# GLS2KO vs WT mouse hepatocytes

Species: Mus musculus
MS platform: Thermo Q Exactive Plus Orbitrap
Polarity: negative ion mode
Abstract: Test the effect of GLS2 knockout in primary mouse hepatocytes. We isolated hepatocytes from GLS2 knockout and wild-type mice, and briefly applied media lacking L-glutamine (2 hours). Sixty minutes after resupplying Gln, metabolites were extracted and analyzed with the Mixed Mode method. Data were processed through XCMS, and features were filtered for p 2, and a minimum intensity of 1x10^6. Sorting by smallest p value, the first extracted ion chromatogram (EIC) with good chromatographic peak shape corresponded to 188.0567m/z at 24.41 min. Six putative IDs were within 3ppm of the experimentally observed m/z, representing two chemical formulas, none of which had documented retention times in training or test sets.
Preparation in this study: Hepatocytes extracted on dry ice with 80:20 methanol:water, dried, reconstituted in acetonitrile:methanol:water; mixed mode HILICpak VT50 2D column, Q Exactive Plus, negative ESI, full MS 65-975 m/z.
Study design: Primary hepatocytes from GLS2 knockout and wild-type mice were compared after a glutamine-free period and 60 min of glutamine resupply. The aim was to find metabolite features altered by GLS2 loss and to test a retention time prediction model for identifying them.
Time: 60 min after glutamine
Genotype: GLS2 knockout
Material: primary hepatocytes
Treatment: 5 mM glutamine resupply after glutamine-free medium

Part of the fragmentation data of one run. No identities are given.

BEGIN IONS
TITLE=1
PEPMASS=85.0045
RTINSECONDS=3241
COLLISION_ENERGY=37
53.5607 10
54.9437 11
61.1817 11
72.3990 17
85.0046 100
END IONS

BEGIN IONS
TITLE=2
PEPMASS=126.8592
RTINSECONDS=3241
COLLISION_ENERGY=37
126.9053 100
END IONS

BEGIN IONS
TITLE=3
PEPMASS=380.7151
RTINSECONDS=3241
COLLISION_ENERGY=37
126.9053 100
380.7153 12
END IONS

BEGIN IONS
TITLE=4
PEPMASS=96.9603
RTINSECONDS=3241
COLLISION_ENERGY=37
56.0763 4
71.0382 24
79.9577 4
96.9602 100
END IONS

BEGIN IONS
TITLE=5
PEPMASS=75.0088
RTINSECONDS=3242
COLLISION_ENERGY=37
72.9932 8
75.0089 100
END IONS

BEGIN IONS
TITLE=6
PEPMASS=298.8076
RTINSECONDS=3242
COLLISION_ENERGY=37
57.2591 19
57.5284 17
101.7271 20
107.8078 18
126.9055 100
128.0059 17
END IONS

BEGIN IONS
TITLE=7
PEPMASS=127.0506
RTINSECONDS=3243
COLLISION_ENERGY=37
126.9054 100
END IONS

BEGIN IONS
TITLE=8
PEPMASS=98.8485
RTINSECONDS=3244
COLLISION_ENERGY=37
82.9544 100
END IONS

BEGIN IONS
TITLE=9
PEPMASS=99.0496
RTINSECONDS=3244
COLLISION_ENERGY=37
82.9543 100
END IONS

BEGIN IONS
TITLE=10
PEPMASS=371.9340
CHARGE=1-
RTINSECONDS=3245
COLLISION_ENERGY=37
126.9053 100
END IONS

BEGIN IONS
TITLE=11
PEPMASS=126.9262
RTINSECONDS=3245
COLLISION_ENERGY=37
126.9053 100
127.0500 1
END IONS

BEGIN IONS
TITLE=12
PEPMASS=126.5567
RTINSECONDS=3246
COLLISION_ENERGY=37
126.9053 100
END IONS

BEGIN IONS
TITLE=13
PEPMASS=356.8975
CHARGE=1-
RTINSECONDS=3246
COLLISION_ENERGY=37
126.9052 100
254.8172 1
END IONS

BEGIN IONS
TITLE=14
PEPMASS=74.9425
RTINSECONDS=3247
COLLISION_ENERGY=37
72.9933 100
END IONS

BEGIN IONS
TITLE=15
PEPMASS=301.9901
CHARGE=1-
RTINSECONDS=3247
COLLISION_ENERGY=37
102.0559 3
126.9052 100
END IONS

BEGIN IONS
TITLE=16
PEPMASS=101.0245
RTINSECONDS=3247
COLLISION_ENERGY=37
84.9513 100
END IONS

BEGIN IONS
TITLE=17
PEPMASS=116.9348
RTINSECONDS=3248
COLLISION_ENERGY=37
50.6667 4
53.1212 4
54.2546 5
57.4558 4
58.3571 5
66.1489 4
70.8457 32
71.5845 5
73.0296 26
87.5115 4
89.9314 5
97.3894 9
116.9353 100
END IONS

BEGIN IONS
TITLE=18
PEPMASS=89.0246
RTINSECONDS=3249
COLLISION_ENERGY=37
50.2461 41
56.3792 39
62.5735 37
72.4136 67
89.0246 100
END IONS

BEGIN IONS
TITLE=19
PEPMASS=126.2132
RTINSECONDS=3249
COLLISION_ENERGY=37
83.8381 21
95.1131 27
126.2128 100
END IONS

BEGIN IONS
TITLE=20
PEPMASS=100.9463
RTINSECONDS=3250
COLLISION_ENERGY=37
84.9514 4
100.9463 100
END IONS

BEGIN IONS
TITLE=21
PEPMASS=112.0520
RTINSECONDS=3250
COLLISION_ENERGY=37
52.8938 9
53.0687 11
57.9626 8
61.9756 10
67.0732 9
69.0073 9
69.0705 11
78.0535 11
88.0578 10
98.9055 9
107.0338 12
110.0702 10
112.0518 100
END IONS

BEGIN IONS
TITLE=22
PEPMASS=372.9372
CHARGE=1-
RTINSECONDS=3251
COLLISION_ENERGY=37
126.9053 100
271.0702 1
371.0103 1
END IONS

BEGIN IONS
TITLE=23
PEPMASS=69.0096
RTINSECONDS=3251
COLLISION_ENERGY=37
50.1586 48
52.0546 43
58.3167 55
69.0097 100
END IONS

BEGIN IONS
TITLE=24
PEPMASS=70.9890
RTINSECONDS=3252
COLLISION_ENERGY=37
56.0524 96
56.4904 100
59.4544 89
END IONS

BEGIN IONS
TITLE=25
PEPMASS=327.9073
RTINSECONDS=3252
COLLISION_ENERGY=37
126.9053 100
END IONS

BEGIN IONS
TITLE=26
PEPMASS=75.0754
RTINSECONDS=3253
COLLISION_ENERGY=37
72.9933 100
75.0745 8
END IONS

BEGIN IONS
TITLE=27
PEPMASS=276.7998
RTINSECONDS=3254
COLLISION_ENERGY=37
119.0294 10
126.9051 100
193.1866 11
231.2532 10
276.8004 77
END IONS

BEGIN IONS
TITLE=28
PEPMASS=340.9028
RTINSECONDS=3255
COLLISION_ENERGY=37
72.1006 16
100.0268 6
105.0933 6
126.9052 100
END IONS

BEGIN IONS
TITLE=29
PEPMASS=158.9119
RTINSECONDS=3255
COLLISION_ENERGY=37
61.9903 12
64.7714 13
70.7780 12
73.2531 13
75.5339 14
154.3007 14
158.9117 100
END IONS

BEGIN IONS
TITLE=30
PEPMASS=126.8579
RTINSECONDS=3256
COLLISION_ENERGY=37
126.9053 100
END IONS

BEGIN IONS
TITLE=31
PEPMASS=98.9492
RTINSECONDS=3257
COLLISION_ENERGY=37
82.9543 4
98.9493 100
END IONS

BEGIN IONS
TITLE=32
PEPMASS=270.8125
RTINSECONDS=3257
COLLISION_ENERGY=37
126.9054 100
270.8109 1
END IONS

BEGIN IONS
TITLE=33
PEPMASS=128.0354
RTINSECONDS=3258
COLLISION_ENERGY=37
57.7059 10
72.3943 18
72.3978 14
74.9458 11
78.5471 11
128.0354 100
END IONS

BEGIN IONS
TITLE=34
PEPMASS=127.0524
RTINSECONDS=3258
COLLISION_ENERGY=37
126.9054 100
127.0492 1
END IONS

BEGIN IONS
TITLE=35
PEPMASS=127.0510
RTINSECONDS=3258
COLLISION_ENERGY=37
126.9053 100
127.0495 1
END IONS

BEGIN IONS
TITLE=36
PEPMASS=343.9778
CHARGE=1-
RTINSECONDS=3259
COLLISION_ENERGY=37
72.4031 3
81.2548 3
90.6227 2
97.0262 3
98.9492 100
122.6772 2
124.4855 2
143.5959 3
213.6831 3
END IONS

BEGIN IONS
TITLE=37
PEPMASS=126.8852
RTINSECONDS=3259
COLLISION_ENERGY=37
126.9052 100
END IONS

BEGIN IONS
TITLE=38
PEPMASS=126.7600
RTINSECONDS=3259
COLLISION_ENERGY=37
126.9053 100
END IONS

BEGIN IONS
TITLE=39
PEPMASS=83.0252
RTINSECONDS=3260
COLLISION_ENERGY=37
72.3864 8
83.0253 100
END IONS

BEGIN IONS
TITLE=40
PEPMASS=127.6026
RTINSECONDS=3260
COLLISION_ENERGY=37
55.6859 100
END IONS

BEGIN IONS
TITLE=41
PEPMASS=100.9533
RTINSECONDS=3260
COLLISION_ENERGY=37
84.9513 100
END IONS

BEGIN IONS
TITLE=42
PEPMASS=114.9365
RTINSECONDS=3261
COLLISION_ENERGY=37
62.4077 2
72.2717 2
72.2754 3
74.6078 2
85.0515 2
97.3895 2
114.9366 100
END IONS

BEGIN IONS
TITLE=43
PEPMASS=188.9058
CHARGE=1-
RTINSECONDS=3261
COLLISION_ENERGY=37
60.3018 12
60.5879 12
73.0079 22
95.6910 14
140.8839 14
174.8902 100
178.6238 14
END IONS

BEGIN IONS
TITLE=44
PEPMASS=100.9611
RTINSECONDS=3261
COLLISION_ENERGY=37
84.9514 100
END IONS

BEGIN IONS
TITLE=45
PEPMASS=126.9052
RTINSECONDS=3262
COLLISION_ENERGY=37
126.9053 100
END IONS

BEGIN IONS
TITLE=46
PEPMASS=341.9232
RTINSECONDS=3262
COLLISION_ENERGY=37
51.2216 2
52.2318 2
55.6929 2
56.3435 2
59.6065 2
61.7654 2
63.1330 2
69.7915 2
71.1065 2
72.1408 4
90.6257 2
114.6659 2
126.9054 100
201.8012 2
268.4297 2
292.9792 2
END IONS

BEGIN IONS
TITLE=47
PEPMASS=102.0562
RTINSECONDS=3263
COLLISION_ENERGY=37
71.2377 74
102.0564 100
END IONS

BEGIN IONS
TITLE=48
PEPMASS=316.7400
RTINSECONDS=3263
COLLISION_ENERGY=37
126.9051 26
231.7403 3
311.3255 2
316.7401 100
END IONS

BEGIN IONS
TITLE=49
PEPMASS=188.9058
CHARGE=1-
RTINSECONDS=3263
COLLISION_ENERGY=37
51.9400 100
101.5609 100
END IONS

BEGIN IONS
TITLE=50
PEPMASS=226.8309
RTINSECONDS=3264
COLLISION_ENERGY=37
71.0304 12
99.9261 63
141.0668 3
226.8309 100
END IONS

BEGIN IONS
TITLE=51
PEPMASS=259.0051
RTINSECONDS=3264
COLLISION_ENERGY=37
75.0091 100
97.3286 68
102.9981 70
135.4517 72
143.9702 90
END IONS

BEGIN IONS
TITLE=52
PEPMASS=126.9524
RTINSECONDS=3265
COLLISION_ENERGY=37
126.9053 100
END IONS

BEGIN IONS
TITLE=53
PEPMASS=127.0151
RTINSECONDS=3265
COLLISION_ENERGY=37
126.9052 100
127.0483 1
END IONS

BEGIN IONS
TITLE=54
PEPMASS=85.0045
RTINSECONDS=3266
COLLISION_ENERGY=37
70.9939 71
74.4703 14
85.0045 100
END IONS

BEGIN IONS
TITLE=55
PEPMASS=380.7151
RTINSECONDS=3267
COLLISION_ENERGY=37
126.9053 100
380.7155 12
END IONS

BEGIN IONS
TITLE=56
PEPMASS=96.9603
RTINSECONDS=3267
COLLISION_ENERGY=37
57.0513 3
71.0365 14
79.9575 3
96.9603 100
END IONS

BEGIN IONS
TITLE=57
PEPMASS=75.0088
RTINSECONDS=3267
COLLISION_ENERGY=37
72.9932 6
75.0088 100
END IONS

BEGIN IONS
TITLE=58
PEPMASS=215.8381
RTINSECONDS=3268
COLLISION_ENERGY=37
71.0981 5
71.1018 4
126.9054 58
215.8383 100
END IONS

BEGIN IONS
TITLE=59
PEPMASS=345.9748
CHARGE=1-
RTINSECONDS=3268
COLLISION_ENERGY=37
71.3323 49
81.2114 10
89.8770 10
97.3887 14
100.9465 100
108.1733 10
127.7547 10
140.8065 12
142.8768 12
205.5980 10
END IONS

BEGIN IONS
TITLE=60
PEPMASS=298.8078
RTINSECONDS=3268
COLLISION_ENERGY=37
53.2481 16
55.6279 17
59.3372 17
67.9291 16
69.2654 17
76.3100 18
116.1871 19
126.9056 100
127.0294 17
225.3247 20
END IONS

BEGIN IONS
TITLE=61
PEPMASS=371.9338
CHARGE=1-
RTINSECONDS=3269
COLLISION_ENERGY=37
126.9053 100
END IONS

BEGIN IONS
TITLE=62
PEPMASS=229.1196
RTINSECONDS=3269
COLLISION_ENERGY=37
72.0325 71
156.1631 68
229.1207 100
END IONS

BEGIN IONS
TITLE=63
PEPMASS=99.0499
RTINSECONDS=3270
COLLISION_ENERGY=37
82.9543 100
99.0479 12
END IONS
